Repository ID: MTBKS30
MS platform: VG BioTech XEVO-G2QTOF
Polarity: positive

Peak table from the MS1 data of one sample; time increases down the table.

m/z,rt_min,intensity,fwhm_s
289.141,11.93,6.1e2,1
816.515,11.93,4.6e2,1
128.106,11.93,4.4e2,2
748.407,11.94,4.6e2,2
788.468,11.94,7.1e2,2
769.391,11.94,4.5e2,3
236.143,11.94,4.2e2,3
111.021,11.96,1.1e3,2
882.610,11.96,5.4e2,2
882.592,11.97,6.2e2,2
289.140,11.97,5.3e2,1
335.204,11.97,3.9e2,3
816.637,11.97,3.8e2,1
838.576,11.97,4.6e2,2
926.634,11.97,4.5e2,1
335.198,11.97,4.5e2,3
925.608,11.98,7.9e2,2
814.521,11.98,4.6e2,1
794.537,11.98,3.7e2,1
705.499,11.98,7.0e2,1
525.231,11.98,4.6e2,2
367.194,11.98,4.2e2,2
171.148,11.99,5.0e2,1
882.618,11.99,4.7e2,1
233.079,11.99,4.0e2,1
793.531,11.99,5.6e2,2
926.619,11.99,5.1e2,2
860.661,12.00,4.1e2,2
354.409,12.00,6.0e2,4
969.647,12.00,4.8e2,1
882.600,12.00,7.7e2,3
750.523,12.00,5.0e2,2
793.544,12.01,1.1e3,3
925.624,12.01,1.0e3,3
837.556,12.01,9.9e2,1
883.599,12.01,4.1e2,2
349.178,12.01,4.5e2,3
171.151,12.01,4.1e2,1
338.343,12.02,9.4e2,1
367.187,12.02,4.7e2,2
684.563,12.02,4.9e2,3
728.587,12.02,4.5e2,2
640.530,12.03,5.2e2,2
351.192,12.03,4.1e2,2
793.553,12.03,1.1e3,1
705.492,12.03,9.7e2,5
662.477,12.03,3.9e2,1
925.614,12.04,6.8e2,1
661.467,12.04,1.1e3,3
349.179,12.04,5.4e2,3
617.433,12.04,7.3e2,2
838.575,12.04,6.4e2,5
171.151,12.04,6.2e2,1
772.622,12.04,4.7e2,1
596.505,12.04,4.0e2,1
617.441,12.05,8.4e2,2
289.142,12.05,7.2e2,5
750.516,12.05,5.1e2,1
349.174,12.05,3.7e2,1
661.457,12.05,7.2e2,1
573.411,12.05,6.2e2,3
552.487,12.05,3.8e2,2
705.478,12.06,4.2e2,1
793.525,12.06,4.0e2,1
354.410,12.06,3.9e2,1
728.580,12.06,4.2e2,1
485.366,12.06,4.0e2,1
706.494,12.06,4.1e2,2
793.550,12.07,9.5e2,3
171.146,12.07,4.7e2,1
529.385,12.08,5.7e2,3
750.516,12.08,5.0e2,1
573.418,12.08,4.9e2,2
485.355,12.08,3.9e2,1
617.437,12.08,6.1e2,3
529.399,12.08,4.1e2,1
124.086,12.08,5.2e2,5
351.191,12.08,4.5e2,1
441.335,12.08,4.1e2,1
128.106,12.08,3.9e2,1
234.961,12.08,3.8e2,1
617.450,12.09,4.1e2,1
349.176,12.09,5.1e2,1
640.530,12.09,4.0e2,1
749.536,12.09,8.2e2,2
705.484,12.10,7.2e2,1
289.147,12.10,5.6e2,2
485.363,12.10,4.0e2,2
335.197,12.10,5.5e2,2
749.503,12.10,5.0e2,2
254.155,12.10,4.2e2,2
925.625,12.10,4.6e2,1
881.609,12.10,3.9e2,1
354.413,12.11,4.6e2,1
705.498,12.11,5.4e2,2
171.149,12.12,4.8e2,5
617.430,12.12,4.3e2,1
207.158,12.12,4.2e2,2
427.379,12.13,8.2e2,5
881.593,12.13,4.3e2,1
146.980,12.13,6.6e2,5
466.341,12.13,5.4e2,1
529.387,12.13,4.5e2,1
661.467,12.13,4.4e2,1
335.202,12.13,3.8e2,1
365.173,12.13,4.2e2,2
289.140,12.14,6.3e2,5
236.963,12.14,4.0e2,4
349.175,12.14,5.4e2,1
351.185,12.14,3.8e2,1
111.020,12.15,4.1e2,3
349.182,12.15,6.5e2,1
130.157,12.15,5.3e2,1
245.122,12.15,7.0e2,1
234.963,12.16,4.6e2,5
367.191,12.16,4.1e2,1
142.121,12.16,7.1e2,1
335.197,12.16,5.1e2,3
351.192,12.16,4.7e2,0
124.087,12.16,5.1e2,2
254.153,12.16,3.8e2,3
338.342,12.17,3.8e2,1
236.144,12.17,4.1e2,4
335.203,12.18,4.6e2,1
525.225,12.18,4.4e2,1
349.178,12.19,4.9e2,2
289.142,12.19,6.5e2,2
465.340,12.19,7.9e2,1
465.333,12.20,1.0e3,2
367.184,12.20,4.4e2,1
254.156,12.20,4.2e2,1
146.981,12.20,7.5e2,6
525.225,12.20,3.8e2,1
351.198,12.20,5.0e2,1
815.522,12.21,9.6e2,1
335.201,12.21,4.6e2,2
815.493,12.21,8.6e2,1
289.141,12.21,6.3e2,2
349.181,12.22,4.4e2,1
816.506,12.23,7.9e2,2
789.476,12.24,5.6e2,2
236.964,12.25,5.9e2,1
367.186,12.25,4.0e2,1
815.498,12.25,1.1e3,2
789.486,12.26,4.3e2,2
207.159,12.26,4.3e2,2
130.158,12.26,6.8e2,2
146.979,12.27,7.3e2,2
236.961,12.27,4.5e2,1
289.142,12.27,7.6e2,9
335.198,12.28,5.2e2,5
234.963,12.28,4.6e2,1
816.502,12.28,5.9e2,2
351.191,12.28,4.2e2,4
236.966,12.28,4.4e2,1
349.173,12.28,4.6e2,1
146.980,12.29,6.5e2,2
354.411,12.30,5.0e2,1
349.177,12.30,5.4e2,1
365.169,12.30,4.1e2,4
234.963,12.30,5.3e2,4
236.964,12.31,5.3e2,2
254.155,12.31,5.1e2,2
153.138,12.32,7.6e2,4
815.498,12.32,5.0e2,2
128.107,12.32,4.9e2,8
354.402,12.33,4.8e2,1
525.231,12.33,4.4e2,3
815.520,12.33,4.1e2,1
182.985,12.34,5.5e2,5
236.144,12.34,5.2e2,0
335.195,12.35,5.7e2,2
182.983,12.35,5.5e2,1
254.155,12.35,5.3e2,3
171.148,12.35,5.3e2,4
354.403,12.35,3.9e2,1
354.417,12.36,4.6e2,1
153.143,12.36,3.8e2,1
111.020,12.36,4.5e2,1
124.089,12.36,4.0e2,2
367.186,12.37,4.5e2,2
245.116,12.37,1.1e3,8
335.199,12.38,5.3e2,6
171.149,12.39,5.0e2,2
367.190,12.39,3.9e2,1
182.986,12.40,7.4e2,4
236.966,12.40,4.2e2,1
349.179,12.40,5.2e2,1
236.962,12.41,5.4e2,1
242.288,12.42,3.9e2,1
245.118,12.43,6.4e2,1
182.983,12.44,5.9e2,1
289.139,12.44,5.5e2,2
171.148,12.44,5.2e2,1
349.177,12.44,4.9e2,1
128.108,12.44,5.0e2,5
335.203,12.44,3.8e2,0
146.983,12.45,5.9e2,0
354.408,12.45,5.5e2,4
367.183,12.46,3.9e2,4
